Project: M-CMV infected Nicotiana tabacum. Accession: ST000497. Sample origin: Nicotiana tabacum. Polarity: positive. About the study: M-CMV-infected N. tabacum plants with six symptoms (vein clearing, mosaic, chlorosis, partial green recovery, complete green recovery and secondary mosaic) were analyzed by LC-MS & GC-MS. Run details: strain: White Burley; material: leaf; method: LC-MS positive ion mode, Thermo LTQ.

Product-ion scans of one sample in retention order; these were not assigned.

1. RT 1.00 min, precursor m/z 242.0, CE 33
m/z,rel. int.
162.9,166
223.2,168
224.9,9999

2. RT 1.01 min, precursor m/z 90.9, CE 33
m/z,rel. int.
60.9,101
61.9,310
72.0,236
72.9,988
74.0,132
90.9,9999

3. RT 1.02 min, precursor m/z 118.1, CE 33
m/z,rel. int.
71.9,9374
75.8,189
84.9,160
99.0,217
99.9,462
100.8,215
118.0,9999

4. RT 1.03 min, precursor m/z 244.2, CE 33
m/z,rel. int.
81.9,365
83.9,9999
85.0,489
112.1,229
144.0,565
172.2,163
175.1,420
184.0,157
197.1,113
198.0,104
199.1,2098
200.0,284
201.3,290
213.2,386
214.2,206
215.2,6347
216.2,1028
225.1,504
226.1,1119
227.2,2419
228.3,184
234.1,100
235.6,395

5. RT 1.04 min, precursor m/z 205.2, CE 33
m/z,rel. int.
84.9,271
95.0,104
145.0,406
149.0,576
159.1,174
168.3,204
169.2,992
170.0,3059
173.1,108
174.2,247
177.1,106
186.2,4729
187.1,9999
188.0,806

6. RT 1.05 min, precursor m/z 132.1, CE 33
m/z,rel. int.
69.0,438
87.0,525
113.0,71
114.0,449
132.1,9999

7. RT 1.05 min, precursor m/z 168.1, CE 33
m/z,rel. int.
150.0,9999

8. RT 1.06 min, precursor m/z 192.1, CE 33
m/z,rel. int.
98.0,115
116.0,176
156.1,1007
174.1,9999
175.1,806

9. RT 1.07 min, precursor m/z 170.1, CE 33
m/z,rel. int.
124.0,9999
141.0,173
151.0,628
152.9,2812

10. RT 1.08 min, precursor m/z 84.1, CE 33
m/z,rel. int.
83.9,9999

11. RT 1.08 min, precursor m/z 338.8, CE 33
m/z,rel. int.
123.9,762
152.9,571
169.9,9999

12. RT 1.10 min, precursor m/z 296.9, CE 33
m/z,rel. int.
149.0,9999
152.9,121
201.0,126
205.9,237
208.1,313
224.0,690
225.1,220
234.2,426
248.2,155
249.7,155
250.9,137
252.0,477
253.1,169
260.0,155
261.1,299
265.4,245
267.2,275
278.0,501
279.2,1935
280.0,253
281.2,1193

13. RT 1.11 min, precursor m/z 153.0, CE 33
m/z,rel. int.
102.0,112
107.0,3176
136.0,9999

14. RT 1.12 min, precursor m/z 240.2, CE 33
m/z,rel. int.
132.9,217
161.1,128
197.1,9999
198.1,1179
211.1,2715
212.1,366
223.1,397

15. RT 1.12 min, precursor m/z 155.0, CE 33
m/z,rel. int.
101.9,122
103.0,110
106.9,864
108.0,2988
108.9,2256
136.0,901
137.0,9999
137.9,7948

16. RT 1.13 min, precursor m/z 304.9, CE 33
m/z,rel. int.
106.9,177
136.1,735
153.0,9999

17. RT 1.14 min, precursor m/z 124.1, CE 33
m/z,rel. int.
107.0,103
123.9,9999

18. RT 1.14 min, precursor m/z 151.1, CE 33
m/z,rel. int.
103.9,2849
105.1,199
123.0,314
133.0,9999
133.9,680
135.0,211

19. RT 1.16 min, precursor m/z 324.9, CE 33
m/z,rel. int.
112.2,1027
162.2,649
163.0,6991
164.2,2149
176.4,597
189.7,541
191.9,1256
193.1,1388
236.3,604
239.9,813
242.4,2113
243.5,655
251.4,643
253.4,729
256.0,554
259.4,513
263.3,565
268.4,746
271.3,1842
278.2,705
279.0,1935
280.6,1125
283.9,585
286.2,515
287.7,514
288.5,965
289.2,715
292.9,612
294.0,1173
296.3,2663
303.2,1001
304.6,723
306.1,9999
307.0,4638
307.7,1128
325.1,859

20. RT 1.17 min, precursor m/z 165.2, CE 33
m/z,rel. int.
81.0,100
84.1,589
85.0,641
93.8,134
94.9,120
106.0,2228
107.0,4511
108.1,126
120.1,303
120.9,1041
130.0,242
131.0,1053
132.1,1848
133.0,9999
134.1,429
165.2,130

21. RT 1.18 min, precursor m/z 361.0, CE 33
m/z,rel. int.
147.0,223
161.4,482
162.2,646
163.1,9999
185.1,389
197.1,197
198.8,524
199.4,392
213.0,516
218.9,367
245.1,226
258.3,204
261.9,445
263.0,221
280.7,288
282.9,206
285.0,329
286.6,213
288.0,493
288.8,256
290.3,181
298.1,586
314.0,1021
315.1,1316
315.8,244
322.5,324
323.4,410
324.3,1665
325.0,2929
328.1,302
329.1,346
332.3,282
342.2,1761
343.0,2522
343.7,1128
360.8,278

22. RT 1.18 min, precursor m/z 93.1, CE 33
m/z,rel. int.
91.9,1120
92.8,9999

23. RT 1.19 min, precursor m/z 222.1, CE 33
m/z,rel. int.
112.9,912
142.9,122
168.9,1156
185.5,141
186.8,9999
189.9,159
203.2,120
204.2,1369
204.9,1449

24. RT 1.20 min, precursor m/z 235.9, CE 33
m/z,rel. int.
70.8,307
93.0,344
101.0,419
101.9,326
113.8,538
123.0,579
133.3,334
146.1,687
147.1,438
159.0,2241
160.9,326
163.0,4379
172.2,309
175.1,468
176.2,1778
178.0,416
179.2,4379
180.2,570
189.0,4470
190.0,4843
191.0,1456
192.1,918
192.9,547
200.2,390
201.3,507
203.0,1243
204.0,3017
206.0,372
207.0,1835
207.9,1164
209.1,337
217.0,9999
218.1,9164
219.0,2590
221.9,292
226.7,418

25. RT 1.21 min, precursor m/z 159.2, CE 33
m/z,rel. int.
114.0,68
116.0,80
117.4,120
118.0,229
131.0,161
132.0,269
141.8,175
143.4,121
159.1,9999

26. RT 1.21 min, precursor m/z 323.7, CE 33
m/z,rel. int.
112.9,349
118.8,334
149.1,336
163.1,752
190.2,300
201.1,332
209.0,532
217.1,277
222.1,250
227.4,462
232.5,515
242.4,331
244.3,958
247.0,314
256.3,606
259.4,489
260.9,812
262.1,1146
263.0,581
265.0,382
277.3,696
278.2,1228
279.3,738
280.2,411
287.2,917
288.2,1135
291.0,347
292.1,2510
295.0,9999
296.0,828
305.2,5493
306.2,3960
306.9,727
308.7,649
309.6,376
314.4,792

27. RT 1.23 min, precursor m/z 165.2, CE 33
m/z,rel. int.
80.0,103
83.8,584
85.0,671
94.0,123
95.0,190
106.0,2101
107.0,4272
107.9,103
120.0,270
121.0,1022
130.3,212
131.1,1094
132.2,2120
133.0,9999
134.0,483
147.1,130
165.2,112

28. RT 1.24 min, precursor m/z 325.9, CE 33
m/z,rel. int.
163.1,9999

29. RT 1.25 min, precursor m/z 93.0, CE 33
m/z,rel. int.
74.8,1661
93.2,9999

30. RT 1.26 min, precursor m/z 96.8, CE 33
m/z,rel. int.
68.8,129
96.8,9999

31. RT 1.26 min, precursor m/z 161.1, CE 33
m/z,rel. int.
103.9,247
119.1,54
130.1,65
146.1,53
159.0,57
160.9,9999

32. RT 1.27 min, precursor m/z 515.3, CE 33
m/z,rel. int.
284.1,135
297.3,125
341.3,1052
342.4,225
386.3,132
412.2,166
432.3,962
433.5,254
458.4,1203
459.4,291
469.4,9999
470.4,2759
472.3,379
473.4,131
484.5,201
497.3,807
498.4,193

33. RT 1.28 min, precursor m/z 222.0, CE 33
m/z,rel. int.
112.8,1089
143.0,137
168.9,1378
186.4,2347
187.0,9999
203.1,203
204.0,1135
204.9,1677

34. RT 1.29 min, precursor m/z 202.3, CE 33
m/z,rel. int.
61.9,756
84.0,117
102.0,9999
102.9,379
123.0,164
146.0,1025
184.0,183
185.1,206

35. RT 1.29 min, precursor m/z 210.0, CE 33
m/z,rel. int.
175.0,549
178.0,1195
192.9,9999

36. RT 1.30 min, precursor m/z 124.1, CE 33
m/z,rel. int.
106.9,9999
123.9,1008

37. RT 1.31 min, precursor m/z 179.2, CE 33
m/z,rel. int.
120.0,411
130.0,663
132.0,9999
133.0,972
134.1,126
148.0,2253
161.1,581
162.1,497

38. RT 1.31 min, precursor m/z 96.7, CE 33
m/z,rel. int.
95.8,4670
97.0,9999

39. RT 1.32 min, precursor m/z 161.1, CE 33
m/z,rel. int.
105.9,406
106.9,2793
108.0,102
118.0,137
131.9,413
144.1,9999
145.0,458
161.0,265

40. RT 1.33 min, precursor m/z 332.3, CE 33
m/z,rel. int.
108.1,166
136.0,149
152.1,588
161.2,114
170.0,821
314.1,9999
315.2,1361
